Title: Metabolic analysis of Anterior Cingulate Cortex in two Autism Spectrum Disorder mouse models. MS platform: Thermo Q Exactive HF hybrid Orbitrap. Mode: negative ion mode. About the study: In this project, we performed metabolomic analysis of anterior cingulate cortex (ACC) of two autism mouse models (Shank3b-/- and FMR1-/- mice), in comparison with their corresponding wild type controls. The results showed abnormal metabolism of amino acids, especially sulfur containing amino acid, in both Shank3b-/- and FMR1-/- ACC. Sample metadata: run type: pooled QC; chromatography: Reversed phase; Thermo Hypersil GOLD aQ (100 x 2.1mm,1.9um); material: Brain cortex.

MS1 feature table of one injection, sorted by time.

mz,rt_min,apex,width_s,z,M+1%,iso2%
432.089,1.21,5.2e5,3,-,-,-
301.926,1.21,5.1e5,4,-,-,-
261.938,1.21,5.0e5,4,-,-,-
132.947,1.21,5.0e5,6,-,-,-
197.971,1.21,4.9e5,3,-,-,-
132.901,1.21,4.7e5,3,-,-,-
225.987,1.21,4.3e5,4,-,-,-
227.945,1.21,4.0e5,4,-,-,-
218.067,1.21,4.0e5,3,-,-,-
257.935,1.21,4.0e5,5,-,-,-
368.982,1.21,3.2e5,4,-,-,-
319.897,1.21,3.0e5,3,-,-,-
213.945,1.21,2.9e5,4,-,-,-
214.049,1.21,2.8e5,3,-,-,-
311.015,1.21,2.7e5,5,-,-,-
241.013,1.21,2.2e5,5,-,-,-
433.976,1.22,9.4e5,3,-,-,-
330.999,1.22,9.2e5,5,-,-,-
108.902,1.22,8.7e5,3,-,-,-
422.913,1.22,8.0e5,3,-,-,-
445.054,1.22,7.6e5,4,-,-,-
105.020,1.22,7.3e5,5,-,-,-
116.973,1.22,7.0e5,6,-,-,-
161.994,1.22,6.4e5,5,-,-,-
110.899,1.22,6.1e5,3,-,-,-
117.020,1.22,4.8e5,7,-,-,-
125.005,1.22,4.8e5,5,-,-,-
344.937,1.22,4.6e5,3,-,-,-
101.025,1.22,4.4e5,6,-,-,-
300.082,1.22,4.3e5,4,-,-,-
333.874,1.22,4.0e5,3,-,-,-
113.036,1.22,3.9e5,4,-,-,-
298.025,1.22,3.6e5,4,-,-,-
365.991,1.22,3.4e5,3,-,-,-
211.930,1.22,3.2e5,4,-,-,-
444.950,1.22,2.7e5,4,-,-,-
118.970,1.22,2.5e5,6,-,-,-
350.017,1.22,2.4e5,5,-,-,-
404.932,1.22,2.3e5,3,-,-,-
125.025,1.22,1.5e5,4,-,-,-
265.021,1.23,8.5e5,5,-,-,-
205.018,1.23,8.5e5,3,-,-,-
280.995,1.23,8.4e5,5,-,-,-
245.044,1.23,7.7e5,5,-,-,-
220.992,1.23,5.8e5,4,-,-,-
251.033,1.23,5.5e5,4,-,-,-
314.098,1.23,5.1e5,4,-,-,-
146.059,1.23,4.7e5,6,-,-,-
267.007,1.23,4.5e5,7,-,-,-
125.036,1.23,4.4e5,4,-,-,-
191.995,1.23,4.3e5,6,-,-,-
176.010,1.23,3.9e5,4,-,-,-
346.973,1.23,3.7e5,6,-,-,-
282.120,1.23,3.4e5,4,-,-,-
330.072,1.23,3.3e5,4,-,-,-
268.104,1.23,2.9e5,3,-,-,-
352.054,1.23,2.8e5,4,-,-,-
131.035,1.23,2.6e5,14,-,-,-
316.056,1.23,2.6e5,3,-,-,-
235.038,1.23,2.4e5,4,-,-,-
145.999,1.23,2.3e5,4,-,-,-
284.099,1.23,1.9e5,5,-,-,-
322.044,1.23,1.6e5,4,-,-,-
277.074,1.25,1.1e6,3,-,-,-
174.003,1.25,1.1e6,6,-,-,-
313.114,1.25,8.6e5,4,-,-,-
213.050,1.25,6.6e5,7,-,-,-
325.126,1.25,5.9e5,4,-,-,-
329.088,1.25,5.9e5,4,-,-,-
286.103,1.25,5.8e5,4,-,-,-
265.048,1.25,5.7e5,3,-,-,-
115.021,1.25,5.4e5,6,-,-,-
281.023,1.25,4.7e5,4,-,-,-
174.089,1.25,4.3e5,4,-,-,-
302.077,1.25,3.3e5,4,-,-,-
310.031,1.25,2.4e5,4,-,-,-
172.002,1.25,2.4e5,8,-,-,-
288.014,1.25,2.2e5,4,-,-,-
149.046,1.25,2.2e5,7,-,-,-
256.092,1.25,1.9e5,9,-,-,-
390.037,1.25,1.9e5,4,-,-,-
126.031,1.25,1.7e5,33,-,-,-
249.053,1.25,1.6e5,4,-,-,-
200.034,1.26,1.1e6,7,-,-,-
232.023,1.26,1.0e6,4,-,-,-
186.039,1.26,9.8e5,5,-,-,-
148.981,1.26,9.5e5,4,-,-,-
181.072,1.26,8.6e5,6,-,-,-
186.018,1.26,5.4e5,7,-,-,-
131.083,1.26,4.9e5,7,-,-,-
173.981,1.26,4.6e5,4,-,-,-
253.993,1.26,4.4e5,4,-,-,-
202.013,1.26,4.4e5,5,-,-,-
274.034,1.26,4.2e5,4,-,-,-
229.024,1.26,4.1e5,5,-,-,-
325.043,1.26,3.9e5,5,-,-,-
303.988,1.26,3.6e5,6,-,-,-
309.069,1.26,3.0e5,4,-,-,-
282.000,1.26,2.8e5,4,-,-,-
127.015,1.26,2.6e5,439,-,-,-
158.008,1.28,1.1e6,5,-,-,-
205.964,1.28,1.0e6,5,-,-,-
294.030,1.28,9.3e5,6,-,-,-
216.029,1.28,9.0e5,5,-,-,-
230.044,1.28,8.1e5,4,-,-,-
172.986,1.28,7.7e5,4,-,-,-
253.031,1.28,6.8e5,4,-,-,-
351.008,1.28,6.0e5,4,-,-,-
366.982,1.28,5.9e5,4,-,-,-
204.966,1.28,4.1e5,4,-,-,-
448.986,1.28,3.9e5,3,-,-,-
464.960,1.28,3.5e5,3,-,-,-
401.965,1.28,3.0e5,4,-,-,-
381.020,1.28,2.4e5,4,-,-,-
139.985,1.28,2.4e5,5,-,-,-
382.957,1.28,2.4e5,3,-,-,-
335.035,1.28,2.4e5,4,-,-,-
341.017,1.28,2.0e5,4,-,-,-
141.009,1.28,2.0e5,10,-,-,-
407.046,1.28,1.7e5,4,-,-,-
167.044,1.28,1.5e5,4,-,-,-
287.967,1.28,1.5e5,4,-,-,-
143.971,1.28,1.4e5,12,-,-,-
170.044,1.29,1.1e6,9,-,-,-
151.062,1.29,4.2e5,6,-,-,-
127.997,1.29,4.2e5,9,-,-,-
324.080,1.29,3.5e5,4,-,-,-
157.037,1.29,2.8e5,4,-,-,-
422.057,1.29,2.7e5,4,-,-,-
257.112,1.29,2.1e5,4,-,-,-
250.022,1.31,1.1e6,4,-,-,-
188.021,1.31,9.3e5,4,-,-,-
203.995,1.31,7.8e5,4,-,-,-
241.092,1.31,7.7e5,4,-,-,-
199.045,1.31,6.7e5,4,-,-,-
215.019,1.31,5.6e5,4,-,-,-
255.108,1.31,5.2e5,4,-,-,-
225.100,1.31,5.2e5,7,-,-,-
310.126,1.31,5.1e5,3,-,-,-
247.063,1.31,4.7e5,4,-,-,-
287.077,1.31,4.6e5,4,-,-,-
438.031,1.31,4.5e5,4,-,-,-
257.067,1.31,4.4e5,4,-,-,-
340.054,1.31,4.4e5,4,-,-,-
271.082,1.31,3.9e5,5,-,-,-
282.157,1.31,3.7e5,4,-,-,-
315.072,1.31,3.1e5,4,-,-,-
474.050,1.31,3.0e5,6,-,-,-
337.054,1.31,2.8e5,4,-,-,-
205.992,1.31,2.5e5,4,-,-,-
236.066,1.31,1.7e5,10,-,-,-
199.002,1.31,1.6e5,4,-,-,-
392.046,1.32,1.1e6,6,1,12,-
326.017,1.32,1.0e6,6,-,-,-
239.116,1.32,1.0e6,6,1,13,-
423.995,1.32,9.1e5,7,-,-,-
463.095,1.32,8.2e5,4,-,-,-
365.117,1.32,7.9e5,4,-,-,-
495.043,1.32,7.4e5,4,-,-,-
247.001,1.32,6.6e5,5,-,-,-
351.153,1.32,5.9e5,4,-,-,-
419.048,1.32,4.4e5,4,-,-,-
140.987,1.32,4.0e5,10,-,-,-
246.003,1.32,4.0e5,5,-,-,-
367.076,1.32,3.8e5,4,-,-,-
296.027,1.32,3.6e5,4,-,-,-
465.053,1.32,3.4e5,4,-,-,-
152.045,1.32,3.1e5,6,-,-,-
376.072,1.32,2.9e5,5,-,-,-
435.021,1.32,2.9e5,4,-,-,-
280.053,1.32,2.2e5,4,-,-,-
217.053,1.32,2.1e5,5,-,-,-
312.001,1.32,2.1e5,5,-,-,-
113.025,1.32,2.1e5,12,-,-,-
204.980,1.32,2.0e5,6,-,-,-
194.055,1.32,2.0e5,4,-,-,-
213.063,1.32,2.0e5,4,-,-,-
285.954,1.32,2.0e5,5,-,-,-
131.060,1.32,1.9e5,5,-,-,-
344.978,1.32,1.8e5,5,-,-,-
267.108,1.34,1.2e6,4,-,-,-
226.070,1.34,9.2e5,4,-,-,-
196.023,1.34,9.1e5,4,-,-,-
240.060,1.34,9.1e5,4,-,-,-
199.023,1.34,8.6e5,4,-,-,-
490.024,1.34,8.2e5,6,1,14,13
256.035,1.34,7.8e5,4,-,-,-
242.044,1.34,5.6e5,4,-,-,-
291.008,1.34,5.0e5,9,-,-,-
214.997,1.34,4.7e5,4,-,-,-
119.035,1.34,4.5e5,10,-,-,-
394.004,1.34,4.0e5,6,-,-,-
308.016,1.34,4.0e5,3,-,-,-
182.044,1.34,3.7e5,3,-,-,-
409.979,1.34,3.1e5,5,-,-,-
292.042,1.34,3.1e5,3,-,-,-
378.030,1.34,3.0e5,5,-,-,-
263.969,1.34,2.5e5,3,-,-,-
243.977,1.34,2.3e5,4,-,-,-
280.104,1.34,2.2e5,5,-,-,-
425.994,1.34,2.0e5,5,-,-,-
363.973,1.34,1.9e5,6,-,-,-
204.031,1.34,1.6e5,90,-,-,-
332.025,1.34,1.6e5,6,-,-,-
142.051,1.34,1.4e5,10,-,-,-
343.981,1.34,1.4e5,6,-,-,-
295.068,1.34,1.3e5,3,-,-,-
426.982,1.34,1.1e5,4,-,-,-
442.956,1.34,1.1e5,4,-,-,-
169.012,1.35,1.0e6,4,-,-,-
220.083,1.35,6.6e5,6,-,-,-
505.998,1.35,6.1e5,7,-,-,-
184.986,1.35,3.3e5,4,-,-,-
405.993,1.35,3.3e5,4,-,-,-
168.019,1.35,2.7e5,6,-,-,-
244.974,1.35,2.5e5,3,-,-,-
390.020,1.35,2.4e5,3,-,-,-
491.982,1.35,2.1e5,6,-,-,-
233.079,1.35,1.9e5,3,-,-,-
476.008,1.35,1.9e5,6,-,-,-
263.041,1.35,1.9e5,4,-,-,-
404.999,1.35,1.6e5,8,-,-,-
342.035,1.35,1.6e5,4,-,-,-
140.036,1.35,1.4e5,5,-,-,-
156.997,1.35,1.4e5,16,-,-,-
369.044,1.35,1.3e5,3,-,-,-
445.976,1.35,1.1e5,7,-,-,-
223.083,1.37,1.0e6,5,-,-,-
341.110,1.37,5.3e5,4,-,-,-
189.041,1.37,3.5e5,4,-,-,-
362.051,1.37,3.2e5,4,-,-,-
171.078,1.37,2.7e5,3,-,-,-
141.023,1.37,2.7e5,12,-,-,-
455.086,1.37,2.6e5,4,-,-,-
253.093,1.37,2.0e5,5,-,-,-
401.131,1.37,1.9e5,3,-,-,-
404.004,1.37,1.5e5,8,-,-,-
424.039,1.37,1.1e5,3,-,-,-
440.013,1.37,9.5e4,3,-,-,-
233.031,1.37,1.2e6,5,-,-,-
145.015,1.37,8.3e5,5,-,-,-
205.036,1.37,6.2e5,6,-,-,-
163.062,1.37,6.1e5,5,-,-,-
185.044,1.37,6.1e5,4,-,-,-
166.018,1.37,5.8e5,3,-,-,-
196.986,1.37,5.7e5,5,-,-,-
255.013,1.37,5.4e5,5,-,-,-
178.018,1.37,5.1e5,4,-,-,-
103.040,1.37,4.9e5,4,-,-,-
270.987,1.37,4.4e5,4,-,-,-
217.083,1.37,4.4e5,4,-,-,-
382.101,1.37,4.4e5,4,-,-,-
111.009,1.37,4.3e5,8,-,-,-
352.990,1.37,4.1e5,4,-,-,-
368.964,1.37,3.5e5,4,-,-,-
157.027,1.37,3.4e5,8,-,-,-
181.013,1.37,3.4e5,4,-,-,-
347.041,1.37,3.3e5,3,-,-,-
450.967,1.37,3.2e5,4,-,-,-
173.094,1.37,3.1e5,3,-,-,-
141.010,1.37,2.9e5,6,-,-,-
243.063,1.37,2.7e5,3,-,-,-
306.077,1.37,2.5e5,3,-,-,-
201.018,1.37,2.2e5,3,-,-,-
269.124,1.37,2.2e5,3,-,-,-
112.988,1.37,1.8e5,4,-,-,-
287.039,1.37,1.8e5,4,-,-,-
160.062,1.37,1.8e5,4,-,-,-
211.023,1.37,1.7e5,4,-,-,-
337.016,1.37,1.6e5,4,-,-,-
156.983,1.37,1.6e5,11,-,-,-
192.034,1.37,1.5e5,3,-,-,-
207.051,1.37,1.5e5,4,-,-,-
303.013,1.37,1.3e5,5,-,-,-
281.069,1.37,1.2e5,4,-,-,-
226.997,1.37,1.1e5,3,-,-,-
137.036,1.37,1.0e5,5,-,-,-
194.992,1.37,1.0e5,5,-,-,-
210.965,1.37,9.5e4,6,-,-,-
182.971,1.37,8.8e4,4,-,-,-
406.957,1.37,8.7e4,7,-,-,-
488.921,1.37,8.3e4,7,-,-,-
212.055,1.39,4.2e5,5,-,-,-
228.086,1.39,3.7e5,4,-,-,-
436.908,1.39,2.7e5,7,-,-,-
244.060,1.39,2.5e5,4,-,-,-
387.027,1.39,2.5e5,7,-,-,-
285.098,1.39,2.1e5,4,-,-,-
466.941,1.39,2.0e5,4,-,-,-
228.029,1.39,2.0e5,6,-,-,-
390.944,1.39,1.5e5,7,-,-,-
396.910,1.39,1.2e5,8,-,-,-
147.067,1.39,1.0e5,12,-,-,-
380.014,1.39,9.9e4,6,-,-,-
374.971,1.39,9.9e4,4,-,-,-
403.001,1.40,1.1e6,8,-,-,-
322.956,1.40,9.6e5,9,-,-,-
306.982,1.40,8.6e5,8,-,-,-
420.934,1.40,6.7e5,7,-,-,-
224.979,1.40,6.4e5,10,-,-,-
404.959,1.40,6.2e5,8,-,-,-
500.978,1.40,5.4e5,8,1,18,23
209.005,1.40,4.3e5,10,-,-,-
452.922,1.40,3.1e5,7,-,-,-
296.053,1.40,3.1e5,6,-,-,-
394.030,1.40,3.0e5,6,-,-,-
502.937,1.40,3.0e5,7,-,-,-
378.056,1.40,2.3e5,6,-,-,-
486.963,1.40,1.9e5,6,-,-,-
476.033,1.40,1.9e5,5,-,-,-
410.004,1.40,1.9e5,5,-,-,-
280.079,1.40,1.7e5,6,-,-,-
422.931,1.40,1.6e5,6,-,-,-
492.007,1.40,1.6e5,6,-,-,-
308.941,1.40,1.6e5,7,-,-,-
133.051,1.40,1.6e5,12,-,-,-
340.928,1.40,1.4e5,6,-,-,-
406.918,1.40,1.3e5,6,-,-,-
292.967,1.40,1.2e5,9,-,-,-
460.059,1.40,9.5e4,4,-,-,-
450.923,1.42,8.8e5,8,-,-,-
338.930,1.42,5.6e5,9,-,-,-
497.958,1.42,4.1e5,10,-,-,-
399.981,1.42,3.1e5,13,-,-,-
388.985,1.42,2.8e5,8,-,-,-
474.942,1.42,2.7e5,7,-,-,-
240.953,1.42,2.7e5,10,-,-,-
490.916,1.42,2.6e5,8,-,-,-
278.987,1.42,2.6e5,10,-,-,-
485.004,1.42,2.0e5,6,-,-,-
330.880,1.42,1.9e5,10,-,-,-
412.884,1.42,1.7e5,8,-,-,-
324.953,1.42,1.5e5,8,-,-,-
312.027,1.42,1.5e5,5,-,-,-
483.943,1.42,1.3e5,9,-,-,-
151.040,1.42,1.3e5,42,-,-,-
135.046,1.42,1.1e5,31,-,-,-
458.968,1.42,1.1e5,6,-,-,-
460.926,1.42,9.4e4,7,-,-,-
392.938,1.43,5.2e5,9,-,-,-
310.935,1.43,3.6e5,10,-,-,-
141.026,1.43,1.4e5,7,-,-,-
394.936,1.43,1.3e5,5,-,-,-
362.949,1.43,1.3e5,10,-,-,-
360.990,1.43,1.3e5,8,-,-,-
128.960,1.43,1.2e5,10,-,-,-
263.013,1.43,8.2e4,7,-,-,-
145.051,1.44,2.9e5,12,-,-,-
378.923,1.44,1.6e5,9,-,-,-
116.075,1.44,1.2e5,5,-,-,-
227.102,1.45,5.1e5,12,-,-,-
294.961,1.45,4.7e5,10,-,-,-
243.076,1.45,4.1e5,14,-,-,-
376.964,1.45,3.7e5,9,-,-,-
157.028,1.45,2.9e5,8,-,-,-
416.953,1.45,2.8e5,13,-,-,-
408.912,1.45,2.5e5,9,-,-,-
398.983,1.45,2.3e5,11,-,-,-
278.930,1.45,1.6e5,11,-,-,-
498.957,1.45,1.3e5,10,-,-,-
198.932,1.45,9.9e4,10,-,-,-
116.050,1.45,9.8e4,6,-,-,-
280.945,1.45,9.5e4,8,-,-,-
476.900,1.45,8.3e4,7,-,-,-
158.971,1.45,8.2e4,10,-,-,-
415.955,1.46,1.0e6,13,-,-,-
496.960,1.46,2.5e5,11,-,-,-
499.917,1.46,2.4e5,10,1,37,-
214.906,1.46,1.7e5,16,-,-,-
292.034,1.46,1.4e5,12,-,-,-
336.947,1.46,1.3e5,17,-,-,-
451.925,1.46,1.2e5,13,-,-,-
213.086,1.46,1.1e5,11,-,-,-
320.933,1.46,1.1e5,18,-,-,-
376.907,1.46,8.6e4,9,-,-,-
431.929,1.47,1.1e6,12,1,26,16
430.931,1.47,5.5e5,13,-,-,-
335.950,1.47,1.7e5,17,-,-,-
235.911,1.47,1.6e5,11,-,-,-
498.919,1.47,1.5e5,11,-,-,-
416.915,1.47,1.4e5,13,-,-,-
118.927,1.47,1.2e5,11,-,-,-
270.004,1.47,1.1e5,27,-,-,-
385.965,1.47,8.2e4,10,-,-,-
414.957,1.47,6.1e5,14,-,-,-
417.954,1.47,1.1e5,11,-,-,-
237.978,1.47,9.8e4,5,-,-,-
401.939,1.48,2.4e5,13,-,-,-
294.904,1.48,1.3e5,11,-,-,-
316.980,1.48,1.0e6,19,-,-,-
334.949,1.48,5.6e5,18,-,-,-
303.962,1.48,3.3e5,20,-,-,-
196.986,1.48,9.3e4,4,-,-,-
318.974,1.49,3.3e5,21,1,17,-
319.936,1.49,3.1e5,20,-,-,-
318.938,1.49,2.8e5,18,-,-,-
417.913,1.49,2.5e5,13,1,33,-
400.941,1.49,1.7e5,14,-,-,-
181.010,1.49,1.2e5,9,-,-,-
229.060,1.50,1.2e5,13,-,-,-
